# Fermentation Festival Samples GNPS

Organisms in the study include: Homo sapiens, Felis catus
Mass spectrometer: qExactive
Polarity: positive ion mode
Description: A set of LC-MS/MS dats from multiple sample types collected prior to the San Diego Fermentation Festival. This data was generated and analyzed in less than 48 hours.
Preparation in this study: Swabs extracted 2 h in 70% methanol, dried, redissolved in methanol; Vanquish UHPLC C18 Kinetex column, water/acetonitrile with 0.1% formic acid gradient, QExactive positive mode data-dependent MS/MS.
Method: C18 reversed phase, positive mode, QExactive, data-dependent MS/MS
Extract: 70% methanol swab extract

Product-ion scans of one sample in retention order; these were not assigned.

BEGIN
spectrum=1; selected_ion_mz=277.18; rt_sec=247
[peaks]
[105.0701,44]
[107.0858,248]
[109.1014,60]
[119.0856,51]
[121.1013,216]
[131.0491,186]
[133.1012,52]
[135.1167,242]
[137.0596,97]
[145.0646,139]
[147.1165,42]
[149.1324,129]
[163.0752,84]
[177.0908,331]
[195.1166,51]
[213.1271,56]
[259.2048,39]
[277.1771,999]
END

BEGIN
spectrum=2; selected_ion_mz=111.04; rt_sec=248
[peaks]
[103.6064,999]
END

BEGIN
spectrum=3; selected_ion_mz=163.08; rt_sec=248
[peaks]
[103.0544,41]
[105.0337,125]
[116.9663,204]
[131.0491,152]
[139.9820,999]
END

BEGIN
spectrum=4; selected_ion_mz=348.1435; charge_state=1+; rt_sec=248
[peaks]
[105.0337,75]
[121.0284,196]
[149.0595,788]
[165.0544,999]
[173.1171,54]
END

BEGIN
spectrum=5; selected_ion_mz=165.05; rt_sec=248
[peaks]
[121.0285,999]
[141.9782,261]
END

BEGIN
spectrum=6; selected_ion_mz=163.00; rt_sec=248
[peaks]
[103.0545,42]
[105.0338,132]
[116.9663,242]
[131.0491,130]
[139.9820,999]
END

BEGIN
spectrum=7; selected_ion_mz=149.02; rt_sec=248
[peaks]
[105.0338,999]
[121.0285,78]
[149.0232,446]
END

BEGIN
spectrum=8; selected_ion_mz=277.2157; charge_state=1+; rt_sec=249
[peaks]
[103.0545,92]
[105.0702,95]
[107.0858,428]
[109.1015,101]
[119.0856,107]
[121.1013,372]
[131.0491,999]
[133.1012,113]
[135.1168,425]
[137.0597,195]
[145.0645,226]
[147.1166,86]
[149.1322,225]
[161.1322,72]
[163.0752,415]
[177.0907,518]
[259.2050,86]
[277.2154,494]
END

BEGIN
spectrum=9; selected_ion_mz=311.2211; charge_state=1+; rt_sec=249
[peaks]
[105.0704,170]
[107.0858,281]
[109.1014,281]
[119.0856,221]
[121.1012,250]
[125.0961,306]
[131.0855,219]
[133.1013,326]
[139.1117,185]
[145.1010,196]
[147.1165,181]
[149.0959,281]
[159.1167,217]
[163.1114,185]
[177.1273,219]
[257.1895,243]
[275.2000,999]
[293.2105,380]
END

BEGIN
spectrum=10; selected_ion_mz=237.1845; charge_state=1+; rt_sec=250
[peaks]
[105.0701,118]
[107.0858,160]
[109.0650,191]
[109.1014,137]
[119.0855,67]
[121.1013,75]
[123.1169,138]
[125.0960,103]
[127.1118,697]
[133.1011,395]
[139.1118,75]
[143.1064,102]
[145.1010,245]
[147.1167,73]
[151.1116,999]
[155.1066,202]
[159.1167,81]
[237.1846,71]
END

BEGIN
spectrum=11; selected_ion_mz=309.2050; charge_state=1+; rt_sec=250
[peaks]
[105.0702,123]
[107.0858,191]
[109.1013,173]
[119.0856,173]
[123.0804,160]
[125.0962,158]
[131.0854,128]
[135.0803,131]
[137.0959,177]
[145.1010,134]
[165.0908,176]
[193.1221,999]
[205.1220,163]
[245.1898,142]
[263.1992,118]
[273.1845,301]
[291.1944,577]
[309.2027,938]
END

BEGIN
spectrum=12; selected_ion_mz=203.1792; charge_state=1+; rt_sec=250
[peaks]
[105.0701,648]
[107.0858,177]
[109.1014,311]
[117.0698,48]
[119.0856,778]
[121.1011,154]
[123.1173,88]
[129.1386,46]
[133.1010,301]
[138.9859,75]
[147.1166,573]
[161.1320,204]
[167.0858,39]
[175.1478,98]
[203.1792,999]
END

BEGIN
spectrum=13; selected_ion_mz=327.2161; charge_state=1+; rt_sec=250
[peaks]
[107.0856,481]
[109.1012,350]
[111.0443,257]
[111.0808,341]
[119.0856,318]
[121.1011,447]
[123.0803,314]
[125.0959,345]
[135.0801,489]
[135.1167,252]
[137.0959,254]
[147.1167,266]
[149.0603,327]
[193.1223,437]
[245.1894,264]
[263.1996,414]
[273.1846,496]
[291.1944,999]
END

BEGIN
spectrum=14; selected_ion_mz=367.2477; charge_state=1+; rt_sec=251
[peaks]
[105.0700,251]
[107.0492,187]
[107.0859,289]
[109.1014,252]
[119.0857,290]
[125.0962,232]
[131.0857,194]
[133.1011,316]
[147.1167,205]
[149.0961,442]
[151.1116,209]
[163.1114,256]
[177.1273,205]
[180.9893,239]
[191.1428,190]
[275.2000,999]
[349.1985,239]
[367.2466,335]
END

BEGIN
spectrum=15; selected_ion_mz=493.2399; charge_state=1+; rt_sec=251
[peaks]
[245.1359,29]
[249.1092,482]
[267.1178,40]
[305.1356,208]
[493.2352,999]
END

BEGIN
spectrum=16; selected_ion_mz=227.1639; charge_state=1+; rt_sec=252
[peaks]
[107.0858,539]
[109.1015,581]
[111.0809,205]
[121.1014,383]
[123.0803,243]
[123.1177,145]
[125.0961,999]
[127.1118,188]
[131.0850,158]
[133.1009,177]
[135.0804,200]
[135.1169,314]
[149.1324,273]
[151.1116,255]
[163.1480,208]
[189.1113,410]
[191.1429,166]
[209.1537,410]
END

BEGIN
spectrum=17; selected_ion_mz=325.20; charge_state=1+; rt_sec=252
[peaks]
[107.0856,518]
[109.1014,562]
[119.0853,449]
[121.1013,317]
[125.0962,515]
[127.0389,375]
[137.0957,729]
[145.0495,317]
[145.1013,328]
[149.0961,370]
[153.0907,330]
[163.1114,342]
[191.1066,470]
[205.1223,362]
[261.1845,482]
[289.1794,916]
[307.1895,546]
[325.1974,999]
END

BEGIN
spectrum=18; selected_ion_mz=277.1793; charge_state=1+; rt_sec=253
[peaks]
[107.0857,152]
[109.1013,77]
[111.0442,84]
[119.0856,104]
[121.1012,188]
[131.0490,168]
[133.1009,96]
[135.1167,221]
[137.0595,999]
[145.0646,345]
[147.1166,107]
[149.1323,156]
[161.1322,77]
[162.0672,85]
[163.0751,89]
[177.0908,852]
[259.2052,87]
[277.1775,350]
END

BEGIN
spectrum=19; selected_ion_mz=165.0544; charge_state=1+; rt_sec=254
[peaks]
[111.0441,23]
[118.9632,29]
[121.0285,499]
[141.9781,205]
[165.0545,999]
END

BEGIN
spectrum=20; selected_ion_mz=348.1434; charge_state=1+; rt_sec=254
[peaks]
[105.0337,119]
[121.0285,88]
[125.0960,78]
[149.0596,999]
[165.0544,999]
[189.1118,86]
END

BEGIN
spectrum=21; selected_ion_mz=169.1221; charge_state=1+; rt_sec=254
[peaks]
[107.0858,134]
[109.1014,97]
[123.1169,999]
[151.1116,149]
[169.1221,160]
END

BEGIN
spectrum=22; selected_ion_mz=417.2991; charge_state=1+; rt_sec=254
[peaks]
[107.0860,552]
[109.1014,999]
[119.0859,442]
[121.1013,398]
[123.1168,362]
[125.0965,406]
[133.1010,369]
[135.1166,363]
[145.1015,346]
[147.1168,435]
[149.1325,333]
[159.1163,500]
[161.1328,382]
[201.1644,379]
[227.1266,480]
[255.2102,317]
[269.2254,460]
[273.2207,448]
END

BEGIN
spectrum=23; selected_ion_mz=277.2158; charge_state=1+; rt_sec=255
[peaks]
[105.0702,77]
[107.0858,207]
[109.1013,94]
[111.0442,121]
[119.0854,85]
[121.1013,200]
[131.0491,133]
[133.1011,103]
[135.1168,229]
[137.0596,999]
[147.1167,125]
[149.1323,138]
[161.1325,77]
[163.1115,79]
[177.0907,89]
[235.1689,77]
[259.2054,79]
[277.2156,461]
END

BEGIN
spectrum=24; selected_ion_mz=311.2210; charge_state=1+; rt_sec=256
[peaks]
[105.0700,232]
[107.0857,375]
[109.0650,226]
[109.1014,249]
[111.0806,185]
[119.0856,319]
[121.1012,331]
[125.0961,386]
[131.0856,280]
[133.1011,394]
[135.1168,187]
[145.1010,217]
[149.0959,208]
[209.1169,226]
[219.1740,559]
[275.2001,999]
[293.2104,406]
[311.2185,322]
END

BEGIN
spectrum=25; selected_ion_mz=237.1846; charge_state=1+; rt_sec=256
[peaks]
[105.0702,129]
[107.0858,245]
[109.0650,175]
[109.1014,179]
[121.1012,137]
[123.1168,179]
[125.0962,109]
[127.1117,705]
[133.1010,401]
[143.1062,91]
[145.1010,213]
[147.1166,79]
[151.1115,999]
[155.1064,223]
[159.1165,91]
[201.1629,74]
[219.1741,67]
[237.1850,99]
END

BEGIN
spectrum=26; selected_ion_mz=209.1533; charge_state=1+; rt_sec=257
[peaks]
[107.0857,76]
[109.0650,42]
[109.1013,47]
[121.0650,39]
[121.1013,56]
[123.0802,64]
[131.0856,47]
[133.1013,104]
[135.1168,50]
[145.1010,45]
[149.0596,53]
[149.0958,55]
[149.1322,86]
[151.1117,104]
[153.0908,68]
[173.1324,79]
[191.1432,118]
[209.1534,999]
END

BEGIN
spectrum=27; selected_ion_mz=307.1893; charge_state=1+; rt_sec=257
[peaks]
[107.0858,222]
[109.1015,249]
[123.0805,157]
[125.0960,148]
[135.0802,237]
[149.0958,150]
[163.0751,491]
[171.1012,155]
[177.0910,121]
[179.1061,117]
[191.1064,662]
[205.1220,999]
[207.1019,154]
[243.1740,242]
[261.1845,337]
[271.1683,187]
[289.1794,843]
[307.1877,724]
END

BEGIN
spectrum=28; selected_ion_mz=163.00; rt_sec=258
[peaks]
[105.0337,125]
[116.9663,270]
[139.9820,999]
END

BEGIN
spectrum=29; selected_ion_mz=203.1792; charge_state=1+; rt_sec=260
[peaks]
[105.0702,499]
[107.0858,155]
[109.1014,298]
[119.0856,664]
[121.1012,145]
[123.1171,82]
[133.1011,271]
[147.1166,548]
[161.1324,187]
[175.1483,78]
[203.1792,999]
END

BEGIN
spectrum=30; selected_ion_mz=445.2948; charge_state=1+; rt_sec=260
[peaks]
[107.0858,76]
[115.0755,167]
[121.1011,87]
[125.0961,139]
[143.0853,78]
[145.1010,93]
[159.1165,91]
[171.0801,81]
[189.0907,91]
[237.1634,161]
[255.1734,125]
[265.1580,268]
[283.1687,999]
[295.2047,109]
[301.1792,620]
[313.2157,160]
[409.2730,128]
[427.2846,153]
END

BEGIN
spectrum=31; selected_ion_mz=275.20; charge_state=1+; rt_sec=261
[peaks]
[105.0700,54]
[119.0856,54]
[133.1008,58]
[147.1165,65]
[151.0751,435]
[159.1166,54]
[163.0749,72]
[165.0909,51]
[176.0829,41]
[177.0907,999]
[189.0907,60]
[191.1064,939]
[205.1218,230]
[275.2000,596]
END

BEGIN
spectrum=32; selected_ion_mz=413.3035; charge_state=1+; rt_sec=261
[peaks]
[105.0699,83]
[107.0858,140]
[109.1017,87]
[113.0601,138]
[121.1012,100]
[123.0805,119]
[123.1169,184]
[125.0962,197]
[133.1010,96]
[145.1010,103]
[147.1165,101]
[159.1171,82]
[161.1323,214]
[189.1126,86]
[253.1942,286]
[269.1894,88]
[271.2051,999]
[395.2938,84]
END

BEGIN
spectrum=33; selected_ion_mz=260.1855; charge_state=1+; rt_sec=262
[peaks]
[109.0651,141]
[127.0754,999]
[137.0597,564]
[155.0700,192]
[173.0807,330]
END

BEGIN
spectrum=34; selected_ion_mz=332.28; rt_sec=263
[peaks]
[107.0858,190]
[109.1015,610]
[113.0963,247]
[119.0855,186]
[121.1013,293]
[123.1169,187]
[133.1012,225]
[135.1169,247]
[137.1323,220]
[139.1114,142]
[147.1166,208]
[149.0599,140]
[155.1065,563]
[161.1323,589]
[173.1172,999]
[179.1425,303]
[261.2217,194]
[279.2313,815]
END

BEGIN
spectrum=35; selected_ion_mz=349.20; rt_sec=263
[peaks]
[105.0703,39]
[107.0858,128]
[109.1017,73]
[119.0858,61]
[121.1012,208]
[123.0806,42]
[133.1013,80]
[135.1169,142]
[145.1010,51]
[147.1164,62]
[149.1320,87]
[163.1113,40]
[175.1479,45]
[221.1144,45]
[223.0942,76]
[277.2162,161]
[331.1875,59]
[349.1984,999]
END

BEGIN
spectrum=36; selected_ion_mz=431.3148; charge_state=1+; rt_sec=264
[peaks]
[105.0704,50]
[107.0859,59]
[119.0856,64]
[121.1013,72]
[123.0806,70]
[145.1011,49]
[147.1167,48]
[159.1168,41]
[161.1323,332]
[167.0703,44]
[179.1064,44]
[193.0858,81]
[253.1948,141]
[271.2051,136]
[289.2158,999]
END

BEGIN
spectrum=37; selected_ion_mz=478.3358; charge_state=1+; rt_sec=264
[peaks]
[137.0596,327]
[144.0653,76]
[163.0752,214]
[170.0806,74]
[186.0758,162]
[188.0914,139]
[204.0862,140]
[206.1020,999]
[217.1220,108]
[255.1592,97]
[280.2625,76]
[322.2726,134]
[340.2840,232]
[382.2957,80]
[406.2959,68]
[424.3046,192]
[442.3151,350]
[460.3265,344]
END

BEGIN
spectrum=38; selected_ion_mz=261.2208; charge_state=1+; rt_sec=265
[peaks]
[105.0702,188]
[107.0856,221]
[109.1013,224]
[119.0856,265]
[121.1013,371]
[133.1009,435]
[135.1165,273]
[145.1012,169]
[147.1168,412]
[149.0233,601]
[159.1165,218]
[161.1326,285]
[163.1111,236]
[173.1319,319]
[187.1476,237]
[203.1790,305]
[243.2104,763]
[261.2209,999]
END

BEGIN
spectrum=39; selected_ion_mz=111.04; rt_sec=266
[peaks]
[101.2062,999]
[107.1844,950]
END

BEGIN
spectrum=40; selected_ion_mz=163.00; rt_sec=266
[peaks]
[105.0338,203]
[116.9663,247]
[139.9820,999]
END

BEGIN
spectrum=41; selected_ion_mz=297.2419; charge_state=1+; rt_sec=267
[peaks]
[107.0858,584]
[109.1014,954]
[111.0807,248]
[113.0963,274]
[121.1013,999]
[123.1169,361]
[127.1118,616]
[133.1010,277]
[135.1168,982]
[137.1322,269]
[147.1166,233]
[149.1323,712]
[153.1271,221]
[163.1116,319]
[233.2259,358]
[243.2104,312]
[261.2206,589]
[279.2312,514]
END

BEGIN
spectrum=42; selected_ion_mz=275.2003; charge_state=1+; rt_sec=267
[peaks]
[105.0701,202]
[107.0857,100]
[109.1014,89]
[119.0856,215]
[121.1012,111]
[131.0856,90]
[133.1012,233]
[145.1009,120]
[147.1166,191]
[151.0753,438]
[157.1010,87]
[159.1167,190]
[161.1321,88]
[173.1322,196]
[177.0908,841]
[191.1064,514]
[257.1894,158]
[275.2000,999]
END

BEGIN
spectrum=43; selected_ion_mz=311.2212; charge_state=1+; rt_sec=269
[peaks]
[107.0858,389]
[109.0651,319]
[109.1013,448]
[111.0807,323]
[119.0856,321]
[121.1012,396]
[127.1118,430]
[133.1011,717]
[135.1168,382]
[151.0753,483]
[155.1064,353]
[159.1166,460]
[163.1117,326]
[177.0910,296]
[177.1272,326]
[257.1893,412]
[275.2000,999]
[293.2102,501]
END

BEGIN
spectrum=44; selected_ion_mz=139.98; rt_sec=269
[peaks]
[116.9662,999]
[139.9820,710]
END

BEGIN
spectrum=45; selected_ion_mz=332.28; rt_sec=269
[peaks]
[107.0855,142]
[109.1014,496]
[121.1012,325]
[123.1166,194]
[127.1118,707]
[135.1166,339]
[137.1323,135]
[139.0754,128]
[149.1325,175]
[157.0855,196]
[163.1112,121]
[233.2260,259]
[243.2107,158]
[251.1992,145]
[261.2203,315]
[279.2311,999]
[296.2577,599]
[314.2687,518]
END

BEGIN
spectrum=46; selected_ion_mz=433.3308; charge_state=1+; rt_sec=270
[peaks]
[115.0754,49]
[125.0961,62]
[161.1322,262]
[253.1945,123]
[271.2050,142]
[289.2156,999]
END

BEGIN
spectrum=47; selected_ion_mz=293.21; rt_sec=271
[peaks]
[105.0701,384]
[107.0857,920]
[109.1014,307]
[119.0857,370]
[121.1013,345]
[125.0962,302]
[131.0854,231]
[133.1010,423]
[137.0961,188]
[145.1010,301]
[147.1167,285]
[149.0960,277]
[151.1115,378]
[159.1166,249]
[163.1116,299]
[257.1897,207]
[275.1999,999]
[293.2102,385]
END

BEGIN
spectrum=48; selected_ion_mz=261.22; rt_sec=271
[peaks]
[107.0856,144]
[109.1014,140]
[121.1012,263]
[131.0854,154]
[133.1013,131]
[135.1167,280]
[145.1013,180]
[147.1166,189]
[149.0229,117]
[149.1323,187]
[159.1165,202]
[161.1322,233]
[163.1478,202]
[173.1323,199]
[177.1635,104]
[187.1479,167]
[243.2102,999]
[261.2207,962]
END

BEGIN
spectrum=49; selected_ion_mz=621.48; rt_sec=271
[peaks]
[137.0596,381]
[138.0630,107]
[262.2524,49]
[280.2628,366]
[298.2735,380]
[316.2841,999]
END

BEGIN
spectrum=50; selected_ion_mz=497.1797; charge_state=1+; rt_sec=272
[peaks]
[129.0520,15]
[157.0831,13]
[233.0780,268]
[277.0679,25]
[305.0988,12]
[381.0938,200]
[497.1774,999]
END

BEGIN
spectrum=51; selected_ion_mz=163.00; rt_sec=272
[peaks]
[105.0338,245]
[116.9663,269]
[139.9820,999]
END

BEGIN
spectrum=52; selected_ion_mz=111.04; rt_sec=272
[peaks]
[111.0265,153]
[111.0443,501]
[111.0807,999]
[111.0920,171]
END

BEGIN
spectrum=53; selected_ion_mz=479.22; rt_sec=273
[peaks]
[158.9962,75]
[182.0333,65]
[263.0595,180]
[272.0648,64]
[326.1740,74]
[335.1791,112]
[398.1950,999]
[398.6965,145]
[423.0803,55]
[479.2198,824]
END

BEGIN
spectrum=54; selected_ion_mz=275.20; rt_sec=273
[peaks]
[105.0701,405]
[107.0859,154]
[109.1014,100]
[117.0701,84]
[119.0856,363]
[121.1011,108]
[131.0855,202]
[133.1011,512]
[145.1011,218]
[147.1166,358]
[157.1011,120]
[159.1167,229]
[161.1322,110]
[171.1163,83]
[173.1321,230]
[183.1165,88]
[257.1896,156]
[275.2000,999]
END

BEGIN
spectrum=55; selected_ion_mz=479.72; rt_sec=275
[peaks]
[158.9963,116]
[177.0071,58]
[182.0337,62]
[206.1020,312]
[219.0173,56]
[263.0596,192]
[272.0645,73]
[324.2890,53]
[326.1723,107]
[335.1795,109]
[342.2993,71]
[398.1949,999]
[398.6966,667]
[399.1957,59]
[426.3204,74]
[444.3321,91]
[462.3405,98]
[479.7230,583]
END

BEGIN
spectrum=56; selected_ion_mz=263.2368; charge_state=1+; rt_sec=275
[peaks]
[105.0704,230]
[107.0857,286]
[109.1015,639]
[119.0854,275]
[121.1013,370]
[123.1172,327]
[133.1012,376]
[135.1168,255]
[137.1323,122]
[147.1168,309]
[149.1323,363]
[151.1480,128]
[161.1325,295]
[163.1476,256]
[175.1484,247]
[189.1636,151]
[245.2260,999]
[263.2363,905]
END

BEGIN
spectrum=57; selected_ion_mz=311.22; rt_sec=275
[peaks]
[105.0701,489]
[107.0858,366]
[109.0649,351]
[109.1012,555]
[119.0855,400]
[121.1014,469]
[123.0804,277]
[131.0858,277]
[133.1011,648]
[139.1116,289]
[147.1168,314]
[149.0958,384]
[159.1165,298]
[163.1112,330]
[209.1162,321]
[275.2000,999]
[293.2108,593]
[311.2195,309]
END

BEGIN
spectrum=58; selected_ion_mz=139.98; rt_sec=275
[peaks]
[116.9662,999]
[139.9819,672]
END

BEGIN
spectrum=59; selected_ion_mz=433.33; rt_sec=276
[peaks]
[115.0756,53]
[125.0961,61]
[137.0458,57]
[161.1323,260]
[179.1059,45]
[253.1944,138]
[271.2050,166]
[289.2156,999]
END

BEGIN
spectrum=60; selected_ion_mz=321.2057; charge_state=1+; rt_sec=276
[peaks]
[105.0703,49]
[107.0859,62]
[109.0650,61]
[119.0857,54]
[121.1011,51]
[131.0490,145]
[131.0854,49]
[135.1168,49]
[137.0595,999]
[145.0645,56]
[163.0751,519]
[177.0904,130]
[179.1065,62]
[187.1117,62]
[205.1221,215]
[261.1845,50]
[275.1995,119]
[321.2032,246]
END
